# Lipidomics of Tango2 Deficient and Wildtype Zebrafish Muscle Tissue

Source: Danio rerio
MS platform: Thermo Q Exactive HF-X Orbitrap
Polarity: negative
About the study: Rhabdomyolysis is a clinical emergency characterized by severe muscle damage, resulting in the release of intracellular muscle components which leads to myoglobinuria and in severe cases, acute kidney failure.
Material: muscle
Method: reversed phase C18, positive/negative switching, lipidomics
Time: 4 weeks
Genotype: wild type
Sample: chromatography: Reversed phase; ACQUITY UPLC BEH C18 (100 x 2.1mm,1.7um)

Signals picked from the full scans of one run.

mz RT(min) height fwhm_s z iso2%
1629.1259 10.04 1.3e6 5 - -
725.5145 10.04 1.2e6 6 - -
989.4974 10.04 1.1e6 6 - -
480.3101 10.04 1.1e6 8 - -
742.1822 10.04 9.2e5 5 - -
819.5506 10.06 2.6e6 7 1 -
1576.1190 10.06 1.4e6 5 1 92
671.4669 10.06 1.3e6 8 - -
770.5057 10.06 1.1e6 7 - -
837.5436 10.06 9.9e5 8 - -
1603.1234 10.06 8.2e5 9 - -
838.0862 10.06 6.5e5 11 - -
555.3856 10.08 3.0e6 6 1 -
1594.1404 10.08 2.5e6 11 1 66
1669.1346 10.08 2.1e6 9 1 54
1594.1498 10.10 2.9e6 9 1 56
696.4983 10.10 2.4e6 7 - -
824.5841 10.10 2.3e6 9 1 -
756.5207 10.10 1.7e6 6 1 -
845.5689 10.10 1.5e6 9 - -
723.5185 10.10 1.3e6 9 - -
1472.0775 10.10 1.3e6 12 - -
1537.1162 10.10 1.1e6 17 - -
1568.1112 10.12 2.6e6 7 1 -
782.5354 10.12 2.3e6 10 1 -
281.2485 10.12 1.6e6 20 - -
303.2327 10.12 1.3e6 5 - -
1511.0940 10.12 1.3e6 12 - -
708.4991 10.12 1.1e6 5 - -
814.5641 10.12 1.1e6 10 - -
833.5176 10.12 8.7e5 10 - -
630.5154 10.14 2.6e6 5 - -
946.6201 10.14 2.5e6 5 1 -
1644.1618 10.14 2.4e6 5 - -
1628.1603 10.14 1.7e6 6 - -
1583.1316 10.14 1.4e6 11 - -
844.5878 10.14 1.3e6 14 - -
1484.0755 10.14 1.3e6 14 1 -
1647.1761 10.14 1.0e6 5 - -
1599.1326 10.16 2.3e6 10 - -
784.5160 10.16 2.3e6 33 - -
922.6217 10.16 1.6e6 6 - -
1540.1035 10.16 1.3e6 9 - -
1552.1382 10.16 1.1e6 6 - -
842.5472 10.16 9.1e5 6 - -
581.0538 10.16 7.0e5 20 - -
750.5310 10.18 2.2e6 9 - -
1660.1598 10.18 2.1e6 5 1 -
796.5785 10.18 1.4e6 6 - -
1464.0971 10.18 1.1e6 6 - -
920.5672 10.18 1.1e6 5 - -
890.5943 10.20 3.0e6 7 1 -
797.5401 10.20 2.4e6 6 1 54
1447.0825 10.20 1.5e6 7 - -
411.3847 10.20 1.4e6 5 - -
327.2335 10.22 2.8e6 10 1 -
1580.1073 10.22 2.2e6 10 1 105
1479.0731 10.22 1.6e6 7 1 -
1476.0976 10.22 1.3e6 6 1 -
884.5939 10.22 1.1e6 9 - -
746.1535 10.22 1.0e6 5 - -
647.6002 10.22 9.2e5 15 - -
462.3004 10.22 8.8e5 10 - -
822.5314 10.22 8.1e5 15 - -
697.4831 10.22 7.4e5 11 - -
1494.0440 10.24 2.8e6 5 1 -
814.5038 10.24 2.0e6 7 1 -
436.2840 10.24 1.6e6 6 - -
1481.1103 10.24 1.3e6 14 - -
840.5220 10.24 1.3e6 7 - -
870.5896 10.24 1.3e6 6 1 -
1473.0800 10.24 1.0e6 11 - -
590.4942 10.24 9.6e5 5 - -
1619.1178 10.24 6.4e5 16 - -
231.0638 10.24 6.0e5 14 - -
896.6081 10.26 2.8e6 10 1 -
1277.0570 10.26 2.5e6 5 1 -
824.5460 10.26 1.3e6 12 - -
845.5689 10.26 1.2e6 6 - -
1490.0539 10.26 1.2e6 5 - -
1445.1083 10.26 1.2e6 5 - -
497.5079 10.26 1.1e6 5 - -
796.6021 10.28 2.5e6 6 - -
592.5304 10.28 2.4e6 9 - -
499.5237 10.28 1.9e6 7 - -
481.5130 10.28 1.9e6 5 - -
1545.1146 10.28 1.9e6 6 - -
736.5804 10.28 1.5e6 6 - -
643.5286 10.28 1.4e6 7 - -
920.1675 10.28 7.3e5 15 - -
266.2493 10.30 2.7e6 7 - -
279.2332 10.30 1.8e6 6 - -
809.5190 10.30 1.6e6 30 - -
716.5691 10.30 1.3e6 5 - -
563.5424 10.30 6.4e5 14 - -
437.4007 10.32 2.3e6 7 1 -
799.5550 10.32 1.5e6 20 - -
522.4907 10.32 8.3e5 6 - -
1507.0641 10.34 2.4e6 5 - -
473.2838 10.34 1.8e6 9 - -
677.4357 10.34 1.6e6 5 - -
301.2172 10.34 1.2e6 6 - -
1546.1166 10.34 1.0e6 7 - -
1607.1215 10.34 8.7e5 9 - -
909.4540 10.34 8.5e5 5 - -
293.1794 10.34 7.6e5 10 - -
798.5690 10.36 1.8e6 6 - -
951.4617 10.36 1.7e6 5 - -
710.5158 10.36 1.5e6 7 1 -
1540.0815 10.36 1.4e6 5 1 -
801.5506 10.36 7.4e5 15 - -
676.5292 10.36 6.7e5 5 - -
306.9994 10.36 5.7e5 10 - -
824.5839 10.39 2.4e6 7 - -
911.5679 10.39 1.8e6 7 1 -
1570.1214 10.39 1.5e6 5 1 64
864.6174 10.39 1.1e6 6 - -
892.6106 10.41 1.6e6 7 1 -
1606.1235 10.41 9.2e5 9 - -
1686.1902 10.41 6.2e5 6 - -
762.5688 10.43 2.1e6 9 1 -
1738.2041 10.43 1.9e6 6 - -
1740.2130 10.43 1.7e6 5 - -
1668.1261 10.43 1.6e6 5 1 -
661.6161 10.43 1.6e6 10 1 -
1608.1379 10.43 1.5e6 9 1 63
930.6099 10.43 1.5e6 6 - -
1662.1765 10.43 1.4e6 5 1 62
702.5463 10.43 1.4e6 9 1 -
1636.1552 10.43 1.2e6 6 1 -
795.0812 10.43 9.0e5 15 - -
329.2489 10.43 7.2e5 10 - -
895.5848 10.45 2.9e6 7 1 -
863.6024 10.45 1.4e6 6 - -
1676.1869 10.45 1.4e6 6 1 -
849.5520 10.45 1.1e6 15 - -
411.3848 10.45 4.4e5 5 - -
700.5754 10.47 2.8e6 7 - -
899.5677 10.47 2.1e6 7 1 -
746.5800 10.47 1.8e6 6 - -
782.5360 10.47 1.8e6 9 1 -
1688.1897 10.47 1.6e6 5 - -
811.5345 10.47 9.3e5 15 - -
809.5554 10.47 8.2e5 7 - -
676.4962 10.47 7.9e5 12 - -
223.0283 10.47 6.6e5 12 - -
679.6271 10.47 6.4e5 6 - -
856.5143 10.47 5.6e5 11 - -
747.4991 10.49 3.0e6 15 - -
1557.1117 10.49 2.6e6 5 - -
1612.1501 10.49 1.8e6 9 - -
1532.1029 10.49 1.5e6 9 1 -
1481.1321 10.49 1.0e6 5 - -
1514.1126 10.49 9.5e5 5 - -
288.2927 10.49 9.0e5 7 - -
796.5859 10.49 6.5e5 11 - -
843.0649 10.49 4.7e5 11 - -
1494.0959 10.51 2.3e6 6 1 46
1474.0858 10.51 2.3e6 6 1 41
703.5779 10.51 2.2e6 6 1 -
614.5383 10.51 2.1e6 6 1 -
1451.0844 10.51 1.8e6 6 - -
1503.0622 10.51 1.6e6 5 - -
1443.1152 10.51 1.3e6 5 - -
1490.0652 10.51 1.3e6 5 1 -
1464.0502 10.51 1.2e6 5 - -
828.5215 10.51 1.1e6 6 - -
303.2331 10.51 1.0e6 7 - -
812.5438 10.51 9.7e5 7 - -
1506.0917 10.51 6.8e5 6 1 -
293.1794 10.51 5.9e5 7 - -
693.6423 10.51 5.3e5 10 - -
846.6027 10.53 2.9e6 12 1 -
621.5839 10.53 2.7e6 7 1 -
763.6017 10.53 1.9e6 7 - -
1500.1062 10.53 1.8e6 16 1 -
1568.1183 10.53 9.9e5 7 - -
604.5095 10.53 9.1e5 5 - -
1463.0938 10.53 8.7e5 7 - -
936.4696 10.53 5.6e5 11 - -
810.5307 10.55 1.7e6 21 - -
1508.1088 10.55 1.5e6 6 - -
754.5798 10.55 1.3e6 5 - -
672.4996 10.57 1.7e6 6 - -
786.5338 10.57 1.4e6 19 - -
1565.9682 10.57 9.2e5 16 - -
860.5927 10.59 1.4e6 5 - -
1644.1638 10.61 3.0e6 5 - -
977.4762 10.61 2.4e6 5 - -
1632.1810 10.61 1.6e6 5 1 -
1535.1285 10.61 1.3e6 5 - -
777.5643 10.61 1.0e6 6 - -
799.5994 10.61 9.4e5 6 - -
1520.1072 10.63 2.7e6 9 1 -
842.5546 10.63 2.6e6 6 1 -
1589.1491 10.63 1.7e6 10 - -
1489.1036 10.63 1.1e6 11 - -
1537.1267 10.63 1.1e6 6 - -
766.5794 10.63 9.5e5 9 - -
1600.1384 10.65 2.5e6 6 1 -
462.2996 10.65 1.8e6 14 - -
719.4881 10.65 1.6e6 10 - -
301.6763 10.65 1.6e6 6 - -
1640.1863 10.67 2.0e6 10 1 -
283.2642 10.67 1.8e6 11 - -
1603.1564 10.67 1.4e6 15 - -
1505.1378 10.70 2.7e6 9 1 -
804.9840 10.70 2.7e6 8 - -
804.1504 10.70 2.4e6 6 - -
1556.1306 10.70 2.3e6 10 - -
1478.1205 10.70 2.1e6 8 - -
744.9216 10.70 1.1e6 8 - -
1632.1417 10.72 2.0e6 8 - -
673.4836 10.72 1.8e6 10 - -
872.5658 10.74 2.7e6 11 - -
991.5146 10.74 1.1e6 13 - -
1522.1243 10.76 2.1e6 15 - -
1497.1135 10.76 1.5e6 8 - -
1484.1059 10.76 1.3e6 5 - -
1482.0908 10.76 9.2e5 9 - -
862.6019 10.78 2.9e6 14 - -
814.5997 10.78 2.5e6 5 - -
754.5777 10.78 1.2e6 6 - -
700.5311 10.78 8.8e5 6 - -
591.5735 10.78 8.3e5 9 - -
1642.1999 10.80 2.5e6 11 1 -
349.2754 10.80 2.2e6 4 - -
816.5812 10.80 1.8e6 6 - -
826.6016 10.80 1.6e6 5 - -
1622.1514 10.80 1.2e6 5 - -
753.5448 10.80 1.0e6 14 - -
1560.1371 10.82 2.4e6 5 - -
847.5840 10.82 2.3e6 9 1 -
886.6216 10.82 1.6e6 8 - -
852.5766 10.82 9.7e5 9 - -
672.4999 10.82 8.8e5 5 - -
762.5122 10.82 7.8e5 8 - -
898.5798 10.84 1.9e6 9 - -
1604.1851 10.86 2.7e6 10 1 58
691.6627 10.86 9.9e5 11 - -
1009.6770 10.86 9.2e5 6 - -
1501.1098 10.86 8.7e5 6 - -
837.5890 10.86 8.0e5 10 - -
303.2333 10.89 2.5e6 6 - -
1476.1062 10.89 2.4e6 9 1 -
1537.1280 10.89 2.3e6 9 - -
1561.1232 10.89 1.9e6 9 - -
766.1456 10.89 1.0e6 5 - -
784.5142 10.91 2.7e6 8 1 -
1586.1562 10.91 2.2e6 11 - -
1434.0614 10.91 1.9e6 5 1 -
742.1635 10.91 8.0e5 11 - -
903.4612 10.91 7.8e5 5 - -
852.6588 10.91 6.6e5 5 - -
1589.1663 10.91 6.5e5 6 - -
1562.1515 10.93 2.6e6 9 1 -
840.6134 10.93 2.5e6 7 - -
788.5617 10.93 1.8e6 9 1 -
787.5351 10.93 1.4e6 33 - -
747.4992 10.93 1.4e6 36 1 -
1638.2034 10.93 1.3e6 9 - -
852.6161 10.93 1.1e6 6 - -
742.9041 10.93 8.3e5 13 - -
848.5477 10.93 7.5e5 11 - -
808.5643 10.95 2.6e6 7 1 -
218.8758 10.95 2.3e6 7 - -
835.5842 10.95 2.2e6 6 1 -
535.5222 10.95 1.4e6 11 - -
839.6325 10.95 1.1e6 7 - -
759.5169 10.95 1.1e6 6 - -
801.6139 10.95 8.2e5 6 - -
1028.8732 10.95 8.0e5 26 - -
223.0283 10.95 5.4e5 7 - -
610.4978 10.97 1.5e6 5 - -
779.6102 10.97 1.1e6 7 - -
667.5176 10.97 7.3e5 10 - -
821.0806 10.97 6.8e5 12 - -
1631.2057 10.97 5.9e5 9 - -
1612.1751 10.99 1.2e6 9 - -
1610.1555 10.99 1.2e6 9 - -
726.5915 10.99 9.9e5 5 - -
1494.0989 10.99 7.0e5 10 - -
649.6158 10.99 5.7e5 19 - -
327.2336 11.01 2.6e6 7 - -
961.4802 11.01 2.3e6 8 1 -
1560.1386 11.01 2.0e6 7 1 -
1587.1608 11.01 1.9e6 14 - -
745.6130 11.01 1.3e6 26 1 -
726.5434 11.01 1.3e6 17 - -
1508.1080 11.01 1.1e6 14 - -
586.4989 11.01 7.7e5 10 - -
761.5252 11.01 7.1e5 19 - -
308.2960 11.01 6.1e5 5 - -
753.5935 11.03 2.4e6 8 1 -
813.6158 11.03 2.4e6 8 - -
786.5311 11.03 2.2e6 33 - -
1115.7625 11.03 1.7e6 5 - -
929.4766 11.03 1.6e6 8 1 -
874.4720 11.03 1.5e6 6 - -
1574.1635 11.03 1.4e6 8 1 84
446.3045 11.03 1.1e6 8 - -
919.4746 11.03 1.1e6 6 1 -
1027.8701 11.03 1.1e6 19 - -
473.2834 11.03 1.1e6 93 - -
689.6482 11.03 1.1e6 21 - -
811.5333 11.05 2.1e6 15 1 -
1137.7675 11.05 1.8e6 6 1 -
865.6501 11.05 1.5e6 5 - -
868.6096 11.05 1.5e6 5 - -
279.2332 11.05 1.4e6 6 - -
1511.1313 11.05 9.2e5 9 - -
805.6267 11.05 9.1e5 5 - -
293.1794 11.05 7.3e5 25 - -
480.3109 11.05 6.4e5 13 - -
1506.0973 11.05 5.7e5 8 - -
717.5930 11.07 2.1e6 8 - -
777.6136 11.07 2.0e6 5 - -
870.6121 11.07 1.2e6 8 - -
707.6585 11.07 9.2e5 13 - -
702.5463 11.07 7.0e5 6 - -
1089.7446 11.09 2.3e6 6 1 -
1505.1411 11.09 1.3e6 9 - -
704.5264 11.12 2.8e6 6 1 -
1557.1474 11.12 6.5e5 5 - -
861.6009 11.12 4.9e5 11 - -
539.7890 11.12 4.5e5 13 - -
223.0284 11.12 4.3e5 18 - -
789.6196 11.14 2.6e6 5 - -
1522.1629 11.14 2.2e6 5 1 -
872.6203 11.14 1.5e6 6 1 -
465.4323 11.14 1.4e6 8 - -
466.3311 11.14 1.1e6 6 - -
829.5810 11.14 1.1e6 18 - -
1497.1506 11.14 9.8e5 9 - -
705.6788 11.14 8.3e5 10 - -
814.6480 11.14 8.1e5 9 - -
605.5896 11.14 7.9e5 15 - -
606.5934 11.14 5.2e5 5 - -
747.6912 11.14 4.0e5 11 - -
309.1742 11.14 3.4e5 19 - -
367.0353 11.14 3.2e5 15 - -
866.6309 11.16 3.0e6 6 1 -
729.5929 11.16 2.3e6 6 - -
780.5980 11.16 2.2e6 9 1 -
1571.1289 11.16 2.0e6 6 1 -
703.6628 11.16 1.6e6 11 1 -
979.4938 11.16 1.2e6 6 - -
1512.1371 11.16 1.1e6 13 1 -
329.2488 11.16 8.6e5 7 - -
1585.1122 11.16 8.4e5 5 - -
735.5851 11.16 6.2e5 16 - -
964.5000 11.16 6.1e5 9 - -
699.4999 11.16 4.5e5 13 - -
207.1390 11.16 4.3e5 15 - -
860.5455 11.18 2.7e6 6 1 -
801.5761 11.18 2.3e6 7 - -
1586.1170 11.18 2.1e6 5 1 87
1514.1560 11.18 2.1e6 6 1 -
1563.1246 11.18 1.3e6 5 1 -
753.5660 11.18 1.1e6 5 - -
1489.1477 11.18 7.1e5 6 - -
231.0638 11.18 5.6e5 38 - -
1531.1480 11.18 5.3e5 23 - -
387.0248 11.18 5.0e5 13 - -
862.5596 11.20 1.6e6 9 - -
349.2753 11.20 1.3e6 7 - -
1546.1255 11.20 1.2e6 7 1 -
803.5771 11.20 1.0e6 13 - -
1569.1709 11.20 9.9e5 10 - -
851.5662 11.20 6.6e5 14 - -
852.5761 11.20 6.2e5 18 - -
864.5718 11.20 6.0e5 16 - -
935.6619 11.20 5.6e5 14 - -
255.2331 11.20 5.5e5 10 - -
748.5007 11.20 5.2e5 14 - -
1265.8144 11.22 2.1e6 8 1 -
840.6611 11.22 2.0e6 6 1 -
1545.1163 11.22 6.9e5 11 - -
721.6743 11.22 6.8e5 11 1 -
735.6908 11.22 6.5e5 6 - -
826.6032 11.22 6.3e5 16 - -
582.5113 11.22 5.3e5 10 - -
858.5316 11.22 4.9e5 10 - -
762.6018 11.22 4.2e5 10 - -
598.5430 11.24 1.4e6 8 - -
1510.1233 11.24 1.1e6 8 - -
848.5490 11.24 8.1e5 34 1 -
681.5343 11.24 7.2e5 16 - -
683.0483 11.24 6.5e5 18 - -
580.5329 11.24 5.2e5 5 - -
783.5689 11.24 4.9e5 10 - -
325.1848 11.24 4.1e5 10 - -
815.6318 11.26 2.1e6 8 - -
1261.8195 11.26 1.9e6 6 1 43
755.6102 11.26 1.8e6 10 - -
802.5606 11.26 1.6e6 5 - -
552.5377 11.26 1.1e6 8 - -
798.5298 11.26 1.0e6 14 - -
850.5627 11.26 1.0e6 53 - -
464.3154 11.26 9.7e5 6 - -
